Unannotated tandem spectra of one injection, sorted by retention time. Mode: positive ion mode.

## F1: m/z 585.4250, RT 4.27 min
[549.3970,9]
[372.0876,7]
[345.2809,7]
[343.2360,7]
[337.1596,7]
[327.1600,6]
[319.2164,11]
[319.1208,6]
[316.1913,28]
[315.1883,100]
[314.6763,7]
[313.1700,14]
[293.2064,13]
[279.1141,7]
[266.1107,7]
[264.1590,7]
[227.1082,7]
[201.1215,7]
[187.1505,13]
[173.1323,7]
[166.0674,6]
[139.9967,7]

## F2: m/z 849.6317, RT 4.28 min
[846.4887,5]
[807.9996,5]
[583.3802,6]
[582.3751,5]
[580.3951,44]
[579.3895,100]
[577.3664,5]
[561.3766,5]
[543.3945,5]
[461.2343,4]
[345.1950,8]
[332.1896,5]
[328.1838,7]
[327.1846,51]
[315.1841,17]
[313.1606,5]
[312.1637,5]
[311.1260,6]
[310.1771,13]
[309.1744,50]
[292.1659,6]
[291.1627,41]

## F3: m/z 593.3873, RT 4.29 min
[590.3101,12]
[560.3246,12]
[559.3358,25]
[380.2451,11]
[341.1685,12]
[341.1360,13]
[327.1819,19]
[326.1571,15]
[325.1488,32]
[324.1438,11]
[310.1790,11]
[309.1709,14]
[308.1388,23]
[307.1877,15]
[307.1326,100]
[306.1311,40]
[291.1617,22]
[284.0755,13]
[241.0738,11]
[235.1170,11]
[165.0899,11]
[127.0402,10]

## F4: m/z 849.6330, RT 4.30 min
[845.4702,5]
[725.3295,5]
[582.3719,7]
[581.3973,15]
[580.3927,37]
[579.3891,100]
[577.3915,6]
[562.3755,5]
[561.3771,6]
[414.1846,5]
[345.1999,8]
[329.1863,6]
[328.1884,20]
[327.1834,36]
[315.1895,12]
[313.1693,5]
[311.1666,6]
[311.1186,8]
[310.1733,10]
[309.1729,70]
[292.1685,5]
[291.1635,36]

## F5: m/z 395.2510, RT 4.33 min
[393.2136,36]
[377.2264,31]
[358.1997,22]
[345.2032,23]
[340.1117,14]
[327.1775,42]
[315.1928,29]
[309.1703,39]
[291.1709,26]
[287.1274,15]
[273.1798,14]
[269.1307,14]
[261.0687,14]
[235.1250,20]
[227.0960,13]
[226.0390,14]
[212.0953,17]
[211.0967,100]
[207.1322,16]
[193.0831,16]
[135.0739,14]
[125.0243,17]

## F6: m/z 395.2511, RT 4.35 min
[393.2590,20]
[392.2390,11]
[377.2275,29]
[367.1073,11]
[361.2285,11]
[351.1567,18]
[339.1175,13]
[327.1852,31]
[326.1180,15]
[321.7961,12]
[316.1984,15]
[315.1905,12]
[310.1778,19]
[309.1717,58]
[300.1535,11]
[291.1647,13]
[235.1297,13]
[225.1462,13]
[217.0970,11]
[212.0959,20]
[211.0930,100]
[167.0423,11]

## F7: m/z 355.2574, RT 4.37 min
[353.2235,13]
[337.2463,12]
[335.2083,13]
[327.6935,9]
[315.1931,14]
[309.1789,17]
[291.1645,18]
[269.1805,11]
[262.0830,8]
[184.1405,12]
[172.1084,10]
[171.1045,29]
[168.1490,9]
[167.1451,100]
[164.1492,9]
[153.0912,44]
[149.1343,15]
[131.0857,10]
[125.0985,15]
[121.0996,9]
[119.0222,11]
[111.0803,13]

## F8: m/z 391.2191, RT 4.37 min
[377.2354,52]
[373.1714,26]
[371.2485,33]
[357.2008,39]
[315.1968,49]
[309.1634,45]
[291.1560,31]
[286.1818,28]
[272.2180,26]
[265.1107,26]
[235.1311,28]
[211.0960,100]
[205.1311,26]
[193.0857,27]
[191.0662,55]
[183.1204,28]
[165.0490,50]
[161.1314,26]
[161.0531,26]
[149.0238,34]
[145.1036,29]
[133.1023,42]

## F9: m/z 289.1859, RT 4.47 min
[273.1823,100]
[255.1693,43]
[235.2021,26]
[221.1201,27]
[214.1405,25]
[183.1364,40]
[177.1793,20]
[175.1159,22]
[159.1203,57]
[157.1015,26]
[151.0832,28]
[149.0970,37]
[147.1156,41]
[143.0903,22]
[140.1075,30]
[135.0818,32]
[133.0995,48]
[131.0851,31]
[129.0729,25]
[121.1007,37]
[119.0829,25]
[105.0685,26]

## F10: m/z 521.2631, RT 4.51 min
[519.3881,23]
[518.2670,24]
[471.3037,23]
[463.1635,21]
[382.1517,23]
[360.2646,22]
[338.6964,21]
[336.2113,21]
[294.0992,29]
[270.1901,22]
[259.1261,31]
[248.1278,53]
[246.1310,100]
[236.1340,26]
[225.1671,20]
[205.1568,36]
[189.1293,21]
[184.9773,20]
[159.1200,23]
[149.0701,26]
[138.0373,34]
[134.0197,25]

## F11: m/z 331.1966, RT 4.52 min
[329.1675,10]
[328.2698,10]
[328.1784,11]
[313.1724,19]
[311.1689,9]
[308.1749,9]
[257.1082,9]
[246.1224,16]
[245.1479,9]
[245.1131,25]
[241.1895,8]
[231.1075,7]
[207.0617,8]
[206.0868,19]
[205.0839,100]
[202.1021,9]
[173.0941,15]
[164.0830,9]
[145.1107,8]
[133.1000,8]
[111.0474,11]
[93.0709,12]

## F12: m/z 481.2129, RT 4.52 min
[424.2025,7]
[420.2011,7]
[419.1919,21]
[418.2029,33]
[417.2026,100]
[399.1940,16]
[360.2266,7]
[341.1610,7]
[297.1321,7]
[296.1265,11]
[295.1296,13]
[279.1036,16]
[278.1051,24]
[262.1395,7]
[261.1447,9]
[248.1484,9]
[218.0996,8]
[204.0801,10]
[180.0838,8]
[166.0754,7]
[156.9989,7]
[152.0506,12]

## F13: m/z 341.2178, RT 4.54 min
[339.1840,100]
[323.1924,37]
[312.1090,38]
[302.1001,36]
[297.1104,29]
[281.1951,29]
[279.0876,31]
[278.1279,35]
[259.1063,30]
[256.1168,29]
[255.1852,32]
[215.1167,32]
[208.0962,34]
[205.1279,31]
[201.1047,34]
[183.1443,33]
[181.1012,35]
[175.0309,34]
[160.9948,30]
[142.0853,31]
[119.0784,31]
[105.0718,35]

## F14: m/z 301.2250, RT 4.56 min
[299.1658,62]
[283.2016,86]
[265.1971,99]
[259.1642,55]
[241.1969,64]
[221.1548,56]
[211.1448,55]
[205.1240,56]
[201.1584,54]
[199.1508,64]
[187.1460,54]
[149.0950,67]
[147.1161,87]
[135.1166,100]
[131.0886,78]
[125.1011,80]
[121.1003,55]
[119.0844,71]
[117.0725,60]
[109.1103,58]
[95.0848,60]
[91.0532,86]

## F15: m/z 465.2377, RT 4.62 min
[449.1735,3]
[434.2063,7]
[433.1977,12]
[415.1866,6]
[402.2513,3]
[385.2361,5]
[373.2361,3]
[371.2114,4]
[276.0759,3]
[250.1420,6]
[249.1490,24]
[248.1964,5]
[248.1473,100]
[239.1051,3]
[206.1008,3]
[204.0903,3]
[188.0771,2]
[178.0634,4]
[172.1208,3]
[165.0538,2]
[138.0351,8]
[117.0702,3]

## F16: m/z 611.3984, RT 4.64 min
[508.2912,15]
[439.2380,14]
[392.1884,16]
[345.2036,16]
[344.1871,16]
[343.1774,42]
[326.1664,19]
[325.1667,60]
[309.2031,31]
[307.1566,50]
[292.1840,26]
[291.1937,22]
[289.1270,15]
[275.1187,56]
[273.0980,22]
[271.1233,18]
[258.1093,14]
[257.1045,100]
[240.0935,16]
[239.0947,39]
[236.1336,14]
[209.0845,30]

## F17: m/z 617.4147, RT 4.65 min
[581.2677,4]
[429.2556,5]
[351.2043,4]
[349.1662,5]
[347.2230,4]
[334.1988,5]
[333.1999,20]
[332.1917,22]
[331.1867,100]
[323.0638,4]
[313.1730,14]
[310.2069,7]
[309.2018,40]
[292.2033,5]
[279.1176,5]
[245.1113,5]
[231.1047,10]
[216.1119,4]
[207.0300,4]
[173.0537,5]
[165.0535,10]
[159.0376,9]

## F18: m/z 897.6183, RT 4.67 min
[617.4000,10]
[613.3822,10]
[612.3832,34]
[611.3832,100]
[575.3690,9]
[507.3020,31]
[439.2348,26]
[344.1803,11]
[343.1803,39]
[331.1856,21]
[326.1701,16]
[325.1683,79]
[313.1752,10]
[307.1570,45]
[275.1170,36]
[258.1086,21]
[257.1048,70]
[253.1084,9]
[245.1077,10]
[240.0989,12]
[239.0951,86]
[227.0942,10]

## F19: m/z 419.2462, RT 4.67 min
[402.2444,20]
[402.2018,28]
[401.2245,53]
[332.1530,30]
[331.1464,100]
[313.1399,28]
[287.1601,68]
[282.1148,20]
[281.1208,50]
[280.1212,29]
[263.1533,19]
[247.1338,24]
[246.1324,56]
[219.1000,38]
[218.0858,25]
[199.0726,29]
[179.0688,30]
[178.1021,20]
[169.1093,20]
[138.0331,18]
[129.0708,18]
[125.0968,20]

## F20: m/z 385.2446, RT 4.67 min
[383.2624,10]
[383.2205,8]
[343.2457,8]
[343.1751,6]
[325.2126,19]
[323.2143,6]
[310.2072,27]
[309.2935,7]
[309.2025,100]
[303.1491,7]
[275.1179,6]
[252.1149,6]
[250.1319,6]
[242.1451,6]
[235.1386,11]
[228.1080,6]
[223.1266,6]
[194.1317,7]
[183.1415,16]
[175.1356,7]
[172.0871,6]
[109.0667,6]

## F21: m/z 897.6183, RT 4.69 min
[617.3998,12]
[612.3878,35]
[611.3837,100]
[508.3018,9]
[507.2999,43]
[440.2389,8]
[439.2357,19]
[344.1829,8]
[343.1782,45]
[331.1830,19]
[326.1712,18]
[325.1687,84]
[323.1535,7]
[313.1756,13]
[308.1623,9]
[307.1592,60]
[275.1185,36]
[258.1087,10]
[257.1074,84]
[245.1094,8]
[240.1001,9]
[239.0950,74]

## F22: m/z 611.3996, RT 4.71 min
[507.3006,15]
[439.2340,8]
[344.1852,10]
[343.1797,45]
[341.2109,9]
[341.1423,11]
[339.2143,9]
[329.1487,12]
[326.1712,19]
[325.1706,100]
[308.1615,14]
[307.1585,61]
[292.1907,9]
[291.1900,31]
[275.1180,38]
[258.1087,20]
[257.1056,81]
[240.0988,15]
[239.0955,61]
[235.1266,10]
[227.0974,13]
[209.0842,12]

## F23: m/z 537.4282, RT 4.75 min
[534.2686,21]
[521.4081,25]
[520.4138,32]
[491.4208,21]
[455.2025,24]
[452.3478,23]
[451.3324,25]
[450.1977,28]
[435.3460,40]
[337.2759,34]
[321.2795,46]
[307.1296,25]
[297.2075,34]
[281.2057,36]
[269.2098,82]
[265.2258,24]
[255.0685,22]
[252.2057,34]
[251.1998,100]
[249.1848,20]
[165.1246,21]
[149.1297,19]

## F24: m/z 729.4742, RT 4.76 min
[462.2547,2]
[461.2515,7]
[445.2476,6]
[445.1617,2]
[444.2452,30]
[443.2415,96]
[441.3022,2]
[439.2115,1]
[401.2269,4]
[386.2364,1]
[385.2245,3]
[384.2220,19]
[383.2198,59]
[324.1971,2]
[323.1989,12]
[311.2085,3]
[310.2067,18]
[309.2042,100]
[291.1895,2]
[249.1462,1]
[236.1311,2]
[235.1299,27]

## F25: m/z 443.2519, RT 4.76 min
[441.3144,18]
[434.2162,18]
[425.2442,74]
[401.2330,51]
[388.2235,16]
[386.2346,29]
[385.2315,28]
[384.2209,79]
[383.2202,100]
[325.2131,16]
[323.1983,33]
[269.2164,45]
[263.1174,22]
[257.1263,22]
[255.1310,17]
[251.1999,26]
[245.1510,23]
[245.1119,25]
[225.1042,19]
[181.0559,18]
[165.1290,18]
[109.1000,26]

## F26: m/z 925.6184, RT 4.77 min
[923.0153,8]
[922.0086,26]
[641.3839,15]
[640.3845,37]
[639.3792,100]
[355.1825,5]
[354.1657,9]
[353.1668,13]
[347.1597,6]
[332.1850,9]
[331.1855,29]
[325.1708,9]
[314.1784,6]
[313.1770,40]
[307.1528,10]
[291.1962,6]
[285.1493,5]
[279.1244,6]
[268.1377,8]
[257.1102,18]
[245.1112,18]
[227.0643,7]

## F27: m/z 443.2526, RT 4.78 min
[441.3155,7]
[426.2411,8]
[425.2470,15]
[403.2375,4]
[402.2301,5]
[401.2281,13]
[385.2221,9]
[384.2247,16]
[383.2200,100]
[357.1669,5]
[341.2195,5]
[323.1994,6]
[316.1641,4]
[285.1525,5]
[270.2172,6]
[269.2068,8]
[260.1153,4]
[251.2021,21]
[245.1122,7]
[206.1179,4]
[157.0974,4]
[107.0826,5]

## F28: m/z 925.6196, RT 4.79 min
[923.0170,11]
[923.0002,16]
[922.0102,44]
[642.3947,12]
[641.3911,14]
[640.3835,43]
[639.3827,100]
[636.3939,9]
[611.3806,20]
[565.2979,11]
[530.2936,8]
[355.1795,19]
[353.1658,34]
[332.1840,12]
[331.1836,37]
[314.1790,22]
[313.1758,44]
[307.1604,9]
[257.1119,19]
[241.0750,8]
[239.0946,10]
[205.0767,8]

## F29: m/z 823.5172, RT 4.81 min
[445.2445,4]
[444.2381,9]
[443.2397,26]
[407.2779,5]
[405.2484,8]
[404.2499,21]
[403.2449,100]
[402.2297,7]
[401.2273,19]
[387.2475,5]
[386.2404,27]
[385.2344,24]
[384.2219,6]
[383.2202,15]
[371.2116,5]
[355.1841,4]
[343.2272,14]
[327.2257,17]
[327.1889,6]
[326.2147,4]
[325.2127,17]
[135.1098,4]

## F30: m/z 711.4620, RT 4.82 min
[462.2563,3]
[461.2443,4]
[445.2377,2]
[444.2369,12]
[443.2384,22]
[426.2423,2]
[426.1690,3]
[425.2442,3]
[401.2247,2]
[385.2257,2]
[384.2210,3]
[383.2171,18]
[333.1958,2]
[332.2157,2]
[331.1859,2]
[323.1931,3]
[323.1401,2]
[293.2025,5]
[292.1949,15]
[291.1935,100]
[290.1796,6]
[289.1754,25]

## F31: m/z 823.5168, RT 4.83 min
[444.2496,7]
[443.2389,16]
[405.2858,4]
[405.2480,8]
[404.2482,24]
[403.2455,100]
[402.2368,12]
[401.2302,24]
[387.2420,12]
[386.2446,21]
[385.2348,27]
[384.2272,6]
[383.2197,15]
[355.1863,4]
[344.2273,6]
[343.2237,8]
[327.2294,15]
[327.1927,7]
[326.2163,5]
[325.2130,7]
[285.2271,4]
[170.0998,4]

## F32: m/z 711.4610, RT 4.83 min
[461.2482,3]
[445.2442,1]
[444.2449,6]
[443.2407,25]
[427.2034,1]
[424.2398,1]
[409.1556,1]
[401.2690,1]
[384.2224,5]
[383.2206,16]
[371.1944,1]
[330.1719,1]
[324.2050,1]
[323.1975,3]
[307.1681,1]
[307.1399,2]
[293.2011,3]
[292.1953,29]
[291.1943,100]
[290.1804,3]
[289.1772,15]
[251.2010,2]

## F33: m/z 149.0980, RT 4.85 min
[146.9787,28]
[141.1337,25]
[136.1040,58]
[135.1049,100]
[134.1031,28]
[133.9562,23]
[133.0963,31]
[132.0051,31]
[121.0973,25]
[120.0838,59]
[119.0872,22]
[107.0812,22]
[105.9588,31]
[105.0695,30]
[103.0964,31]
[95.0834,27]
[91.0504,24]
[83.1113,27]

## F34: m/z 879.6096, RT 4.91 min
[599.3900,30]
[594.3678,46]
[593.3690,100]
[576.3581,19]
[575.3591,32]
[480.2662,14]
[479.2644,27]
[367.1993,14]
[347.1704,10]
[344.1797,14]
[343.1815,54]
[331.1895,8]
[327.1770,17]
[326.1768,16]
[325.1683,80]
[313.1758,82]
[311.1578,14]
[308.1622,8]
[307.1585,72]
[217.0800,9]
[197.0843,9]
[196.0967,8]

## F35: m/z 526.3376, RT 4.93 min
[501.3746,73]
[467.2609,65]
[426.1413,62]
[407.2586,63]
[345.2019,100]
[323.1391,80]
[303.1525,64]
[284.0787,80]
[269.2129,61]
[266.0641,80]
[258.2814,64]
[256.0598,63]
[239.0320,61]
[235.0863,61]
[215.0381,61]
[203.1753,73]
[198.0555,77]
[183.1230,62]
[180.1496,69]
[141.9740,61]
[122.1021,61]
[122.0581,80]

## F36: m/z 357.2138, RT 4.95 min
[355.2669,13]
[349.3044,6]
[341.2873,9]
[315.2913,7]
[311.2287,10]
[302.2120,8]
[287.2293,8]
[271.2217,24]
[270.2195,100]
[269.2168,7]
[248.1873,7]
[243.1397,8]
[235.2600,7]
[231.1291,6]
[229.1725,77]
[216.1609,14]
[199.1150,6]
[190.1387,9]
[169.1317,6]
[159.1197,6]
[149.0901,7]
[147.9783,6]

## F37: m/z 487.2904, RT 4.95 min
[455.4590,100]
[453.3935,71]
[452.4433,71]
[388.2964,100]
[375.3297,66]
[374.2834,90]
[350.2719,70]
[333.3303,74]
[331.2588,88]
[307.2005,67]
[274.2128,75]
[245.2466,71]
[217.2439,69]
[205.2084,66]
[196.0721,71]
[195.1955,79]
[185.0918,67]
[178.1606,90]
[175.1112,92]
[173.1217,77]
[164.1414,66]
[159.1129,71]

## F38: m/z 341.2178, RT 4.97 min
[339.2677,65]
[326.3568,35]
[324.2764,37]
[323.2721,100]
[307.2323,32]
[301.2781,56]
[291.2737,31]
[277.2383,48]
[277.2063,32]
[277.1467,33]
[276.2663,33]
[275.2567,39]
[274.2395,33]
[271.2756,56]
[263.2352,34]
[257.1024,36]
[249.1383,36]
[236.1657,39]
[229.1209,59]
[211.1201,37]
[185.1326,35]
[177.1240,31]

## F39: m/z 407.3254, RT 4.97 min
[405.3887,98]
[405.3465,100]
[389.3935,84]
[371.3589,53]
[369.3650,52]
[313.2530,43]
[309.3177,56]
[305.3102,45]
[281.2859,44]
[277.2804,69]
[265.2761,44]
[237.1451,45]
[233.1119,43]
[229.1252,98]
[223.1801,50]
[194.0161,50]
[177.1743,43]
[151.0683,44]
[149.1280,52]
[121.0634,44]
[107.1145,60]
[96.1127,43]

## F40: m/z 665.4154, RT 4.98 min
[383.3011,12]
[380.2699,22]
[379.2708,100]
[379.2064,11]
[377.2329,12]
[376.2985,14]
[376.2687,13]
[358.2910,12]
[357.2839,21]
[343.2937,16]
[311.2419,11]
[309.2201,16]
[307.2447,10]
[292.2030,13]
[270.2192,13]
[251.1592,27]
[245.1098,10]
[229.1720,10]
[229.1320,20]
[211.1162,16]
[175.0751,10]
[171.0729,10]

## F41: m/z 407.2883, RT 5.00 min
[405.2997,44]
[393.2718,48]
[391.3037,36]
[389.3048,100]
[347.1805,35]
[277.2175,42]
[275.2822,39]
[259.2050,52]
[256.0456,53]
[239.0438,40]
[237.1923,48]
[217.1672,40]
[212.0744,36]
[211.0686,36]
[208.9858,35]
[193.0811,51]
[163.1401,35]
[161.1304,40]
[151.0807,39]
[149.1040,36]
[123.0051,35]
[119.0894,35]

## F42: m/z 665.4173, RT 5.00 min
[401.2328,14]
[383.2191,11]
[380.1864,34]
[380.1378,13]
[379.2665,11]
[379.1862,100]
[377.2430,12]
[377.1841,13]
[377.1555,13]
[376.2495,11]
[370.2102,10]
[361.1700,17]
[358.2004,13]
[357.2029,41]
[355.1809,14]
[353.2329,11]
[334.1131,9]
[333.2009,25]
[309.1471,9]
[292.1367,11]
[267.0206,10]
[251.0984,24]

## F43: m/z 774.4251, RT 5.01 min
[771.4330,28]
[700.3754,26]
[488.2881,27]
[487.2732,100]
[439.1976,71]
[435.2076,30]
[419.2450,24]
[364.2135,25]
[357.2101,37]
[333.2047,44]
[304.2584,23]
[279.1677,24]
[278.1031,24]
[272.0832,24]
[231.0591,27]
[214.1755,34]
[207.1046,27]
[206.1295,42]
[188.1564,23]
[149.0919,23]
[147.1115,23]
[121.1105,24]

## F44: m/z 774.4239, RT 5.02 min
[731.3760,52]
[644.2634,53]
[581.2997,53]
[564.2997,56]
[564.2574,56]
[556.2972,69]
[443.2481,84]
[439.2068,67]
[425.2423,55]
[420.2480,69]
[401.2256,63]
[395.6791,56]
[367.2419,55]
[361.2958,80]
[357.2055,100]
[343.2254,53]
[333.2018,70]
[331.1837,70]
[325.3206,55]
[325.1377,51]
[293.2109,52]
[248.1449,75]

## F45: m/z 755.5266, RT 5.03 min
[753.4225,11]
[752.4295,11]
[639.4073,4]
[574.1462,4]
[487.2958,4]
[471.3102,5]
[437.2492,6]
[427.1192,4]
[395.6989,4]
[372.2339,4]
[371.1830,4]
[336.2401,5]
[311.2099,7]
[310.2059,28]
[309.2034,100]
[253.1548,6]
[228.0929,4]
[208.1009,8]
[207.1009,30]
[178.1206,4]
[145.9723,4]
[134.0956,5]

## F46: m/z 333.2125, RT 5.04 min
[331.1892,18]
[331.1470,11]
[315.1886,13]
[299.2230,10]
[299.2004,13]
[287.1667,12]
[248.1327,31]
[247.1317,100]
[229.0808,31]
[221.1092,18]
[217.0821,18]
[207.0984,15]
[204.1117,87]
[193.1200,9]
[193.0834,13]
[191.1015,13]
[187.1482,12]
[167.0666,10]
[145.1036,12]
[138.0407,16]
[135.0777,26]
[129.1002,13]

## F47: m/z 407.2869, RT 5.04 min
[405.3221,50]
[405.2671,39]
[405.2299,33]
[386.7982,39]
[343.2331,36]
[323.1608,33]
[249.1482,37]
[241.0536,47]
[240.1002,39]
[239.1701,35]
[238.1852,61]
[237.2112,38]
[237.1783,69]
[229.0812,62]
[207.1041,34]
[197.1021,32]
[194.0861,62]
[193.0843,100]
[190.0085,53]
[179.0805,35]
[165.1231,33]
[145.0173,38]

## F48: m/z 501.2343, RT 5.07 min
[498.2811,100]
[492.3333,61]
[480.9711,55]
[429.7840,64]
[413.0810,57]
[407.2076,61]
[369.2102,81]
[300.1880,61]
[285.1272,65]
[258.0823,53]
[251.1683,56]
[245.1170,60]
[242.1499,98]
[228.1308,95]
[205.0600,55]
[190.1188,53]
[178.0730,53]
[176.1323,65]
[175.0883,57]
[132.0441,58]
[111.1124,61]
[107.0875,56]

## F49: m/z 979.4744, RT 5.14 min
[505.2097,1]
[504.2217,4]
[503.2195,13]
[502.2238,37]
[501.2213,100]
[457.1952,1]
[408.2197,1]
[407.2109,2]

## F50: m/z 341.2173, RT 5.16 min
[339.1955,82]
[327.0808,15]
[325.1672,13]
[324.1974,30]
[323.1963,100]
[316.0858,14]
[305.8840,15]
[301.2171,19]
[277.1867,19]
[271.2007,13]
[241.0994,14]
[237.0789,13]
[229.0881,18]
[221.1633,17]
[213.1282,18]
[166.9890,15]
[159.1228,14]
[140.0272,14]
[133.0584,13]
[127.1094,13]
[119.0892,15]
[97.0684,13]

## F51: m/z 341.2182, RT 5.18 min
[339.2469,50]
[339.1925,65]
[337.1871,25]
[330.8299,34]
[327.0757,100]
[325.1671,23]
[323.2573,26]
[323.1964,96]
[282.2739,23]
[277.1769,62]
[247.1415,25]
[244.0897,23]
[241.1884,24]
[194.1273,22]
[191.0764,23]
[183.1147,20]
[177.1685,22]
[165.0921,21]
[145.1065,22]
[143.0949,23]
[133.0516,22]
[119.0914,24]

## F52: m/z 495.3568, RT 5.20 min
[493.2817,76]
[455.3180,78]
[454.2955,69]
[419.2403,80]
[369.1387,100]
[363.2797,88]
[351.9970,75]
[349.0545,80]
[337.2181,69]
[328.1612,76]
[298.0954,76]
[269.0201,69]
[263.0334,83]
[257.1111,75]
[255.1275,80]
[242.0890,75]
[239.1358,78]
[235.0647,73]
[223.1710,83]
[215.1487,71]
[159.1247,80]
[152.0749,100]

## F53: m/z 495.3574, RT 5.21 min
[461.2728,56]
[435.8680,59]
[417.3699,60]
[417.1997,81]
[364.8974,53]
[352.1469,58]
[339.0369,59]
[329.1753,54]
[329.1500,55]
[293.1124,61]
[247.1300,81]
[243.1400,51]
[222.1443,52]
[221.0071,53]
[213.0794,58]
[198.0248,57]
[183.0800,54]
[179.0512,56]
[173.0809,100]
[151.1101,55]
[151.0490,54]
[135.0535,68]

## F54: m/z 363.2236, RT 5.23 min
[361.2368,100]
[355.1517,21]
[323.1253,20]
[315.1962,21]
[312.1168,22]
[287.2094,27]
[275.0971,20]
[250.0850,21]
[219.1921,22]
[213.1736,26]
[212.9692,21]
[180.0964,21]
[177.1251,20]
[173.0987,24]
[162.9803,21]
[160.0902,23]
[157.1038,29]
[153.0213,23]
[148.0131,23]
[147.1189,21]
[133.1043,20]
[105.0714,21]

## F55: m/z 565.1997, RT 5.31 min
[562.2629,30]
[496.3462,35]
[473.1768,39]
[472.1798,55]
[471.0312,31]
[440.2188,49]
[439.1965,100]
[426.1900,47]
[425.1911,81]
[379.1068,32]
[348.1375,32]
[335.1746,35]
[293.0440,31]
[264.8890,37]
[246.1425,40]
[235.0558,49]
[226.0574,29]
[208.1279,28]
[193.1226,32]
[192.0081,41]
[191.1371,34]
[132.0462,31]

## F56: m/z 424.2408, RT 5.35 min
[422.2568,71]
[421.2404,49]
[410.1595,54]
[405.2028,50]
[379.2806,61]
[365.1854,65]
[360.2347,100]
[345.1946,47]
[344.2245,68]
[343.2169,71]
[343.1779,53]
[301.2235,51]
[292.1567,56]
[291.1307,47]
[260.1547,51]
[254.0937,52]
[220.1212,46]
[203.1560,52]
[171.1232,45]
[112.0309,47]
[110.0374,46]
[108.0431,47]

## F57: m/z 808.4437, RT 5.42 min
[806.3837,78]
[737.3914,95]
[724.3626,94]
[719.3917,91]
[686.3347,84]
[585.4285,81]
[584.6201,77]
[495.3385,92]
[471.2654,77]
[469.2550,86]
[461.2376,100]
[427.2805,77]
[425.2386,86]
[405.2545,81]
[378.1266,86]
[364.2636,77]
[357.2010,80]
[343.2704,80]
[320.1641,77]
[211.0922,77]
[205.0175,81]
[99.0467,86]

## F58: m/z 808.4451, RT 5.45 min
[805.3811,75]
[737.3777,61]
[727.4232,47]
[719.3787,96]
[686.3106,62]
[598.3306,55]
[529.2500,50]
[488.1879,48]
[475.2982,57]
[474.2102,48]
[431.2331,82]
[428.2508,47]
[413.2991,50]
[400.1886,100]
[398.1405,46]
[389.2041,46]
[325.1198,46]
[275.1218,48]
[264.1481,47]
[252.0834,46]
[158.0977,45]
[148.0516,46]

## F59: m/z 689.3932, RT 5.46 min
[687.3200,14]
[673.2519,9]
[415.1859,13]
[361.1752,9]
[359.2152,23]
[358.2014,43]
[357.2025,100]
[356.1641,9]
[355.2072,9]
[355.1547,16]
[339.1908,22]
[293.1463,9]
[281.1256,9]
[265.2130,10]
[231.1031,20]
[213.1211,12]
[213.0556,12]
[211.0253,13]
[198.1031,9]
[192.0625,14]
[191.0676,78]
[172.0505,12]

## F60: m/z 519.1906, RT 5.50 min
[517.2416,100]
[441.3382,56]
[440.9413,61]
[418.2317,59]
[404.6612,64]
[379.1190,59]
[360.1888,65]
[351.1134,58]
[349.2148,56]
[343.1334,58]
[332.2031,55]
[302.1149,55]
[301.1330,60]
[278.1117,58]
[261.1883,70]
[259.1666,59]
[251.1347,65]
[246.1288,68]
[232.1157,60]
[179.0564,84]
[164.0638,56]
[122.0999,65]

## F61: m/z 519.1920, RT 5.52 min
[517.2644,90]
[504.2099,54]
[498.2888,44]
[439.2088,45]
[373.1405,50]
[319.2747,51]
[317.1216,97]
[283.1110,49]
[280.1147,70]
[247.1366,46]
[216.0667,50]
[207.1021,57]
[193.0152,48]
[192.0097,100]
[181.0991,45]
[181.0161,47]
[172.9968,48]
[154.0839,48]
[145.1014,44]
[125.0325,49]
[123.0810,46]
[113.0545,43]

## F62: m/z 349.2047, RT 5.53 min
[332.2146,84]
[301.6689,68]
[293.8932,69]
[273.1645,72]
[272.2610,75]
[250.0128,75]
[244.2179,79]
[243.1465,81]
[237.1931,71]
[235.1234,74]
[187.0216,72]
[169.0009,88]
[160.1369,68]
[156.0161,87]
[143.9892,68]
[140.0701,76]
[135.0814,72]
[133.0956,87]
[121.1009,100]
[117.0705,78]
[109.0607,66]
[105.0704,74]

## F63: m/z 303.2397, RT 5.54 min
[301.2189,100]
[285.2230,37]
[259.1288,21]
[237.1871,33]
[207.1395,24]
[206.1300,27]
[203.1456,21]
[201.1231,30]
[197.1275,30]
[197.1024,21]
[191.0854,21]
[190.1699,21]
[189.1618,30]
[187.1495,26]
[187.1120,37]
[163.1106,39]
[159.1151,20]
[133.1037,31]
[131.0878,29]
[129.0769,21]
[119.0854,30]
[117.0692,36]

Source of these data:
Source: Cyanobacteria
Instrument: maXis
Preparation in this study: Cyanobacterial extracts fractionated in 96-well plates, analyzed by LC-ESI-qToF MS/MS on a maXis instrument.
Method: LC-ESI-qToF MS/MS, maXis
Title: Cyanobacteria
